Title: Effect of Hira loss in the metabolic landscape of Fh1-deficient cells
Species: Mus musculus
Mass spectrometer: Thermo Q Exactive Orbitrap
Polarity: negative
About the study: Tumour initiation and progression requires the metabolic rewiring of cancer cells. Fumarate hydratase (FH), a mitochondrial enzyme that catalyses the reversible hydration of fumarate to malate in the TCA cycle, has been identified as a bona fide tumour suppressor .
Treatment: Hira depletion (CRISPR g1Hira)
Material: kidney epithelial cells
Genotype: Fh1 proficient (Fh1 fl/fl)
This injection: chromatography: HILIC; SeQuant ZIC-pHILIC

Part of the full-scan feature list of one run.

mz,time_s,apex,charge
155.035,611,1.5e5,-
257.067,611,1.4e5,-
417.181,611,1.3e5,-
137.987,611,1.2e5,-
293.080,611,1.2e5,-
270.099,611,1.1e5,-
186.077,611,1.1e5,-
88.988,611,1.0e5,-
177.041,611,9.9e4,-
200.024,611,9.8e4,-
166.023,611,9.5e4,-
309.110,612,8.8e5,1
284.099,612,7.4e5,-
304.062,612,6.7e5,-
315.124,612,4.8e5,-
189.041,612,4.5e5,-
194.906,612,4.3e5,-
216.068,612,4.0e5,-
80.965,612,3.6e5,-
182.013,612,3.5e5,-
285.987,612,2.8e5,-
164.002,612,2.6e5,-
446.153,612,2.5e5,-
444.200,612,2.2e5,-
133.014,612,2.2e5,-
116.929,612,2.0e5,-
239.093,612,1.8e5,-
209.078,612,1.7e5,-
115.921,612,1.7e5,-
251.035,612,1.5e5,-
311.169,612,1.4e5,-
210.077,612,1.3e5,-
127.040,612,1.2e5,-
125.025,612,1.2e5,-
292.085,612,1.2e5,-
293.105,612,1.1e5,-
295.083,612,1.1e5,-
122.033,612,1.1e5,-
246.058,612,1.0e5,-
167.054,612,9.9e4,-
110.976,612,9.6e4,-
265.149,613,5.0e5,-
329.125,613,3.4e5,-
310.130,613,2.8e5,-
141.003,613,2.1e5,-
296.114,613,1.9e5,-
105.032,613,1.9e5,-
211.062,613,1.7e5,-
245.104,613,1.5e5,-
301.130,613,1.4e5,-
154.088,613,1.2e5,-
307.167,613,1.1e5,-
191.057,613,1.1e5,-
172.026,613,9.6e4,-
103.004,613,9.5e4,-
215.057,614,1.1e6,-
125.900,614,2.9e5,-
326.125,614,2.3e5,-
397.989,614,1.8e5,-
194.119,614,1.5e5,-
246.018,614,1.3e5,-
174.947,614,1.2e5,-
273.071,614,1.1e5,-
132.030,614,1.1e5,-
333.060,614,1.1e5,-
320.012,615,5.5e5,-
245.067,615,1.7e5,-
140.011,615,1.6e5,-
259.058,615,1.6e5,-
151.040,615,1.4e5,-
277.051,615,1.4e5,-
189.060,615,1.3e5,-
255.088,615,1.2e5,-
169.850,615,1.2e5,-
327.109,615,1.1e5,-
305.100,616,3.5e5,-
152.003,616,3.5e5,-
664.119,616,2.6e5,-
379.137,616,2.5e5,-
324.094,616,2.1e5,-
232.066,616,2.1e5,-
217.083,616,1.9e5,-
419.012,616,1.6e5,-
461.161,616,1.5e5,-
74.991,616,1.3e5,-
217.036,616,1.2e5,-
202.073,616,1.2e5,-
180.067,616,1.1e5,-
305.065,616,1.1e5,-
539.148,618,1.7e5,-
207.103,618,1.6e5,-
359.170,618,1.3e5,-
347.060,618,1.1e5,-
315.110,618,9.7e4,-
446.092,619,5.9e5,1
386.004,619,2.9e5,-
343.067,619,1.3e5,-
137.025,619,1.1e5,-
145.124,619,1.0e5,-
125.900,620,2.6e5,-
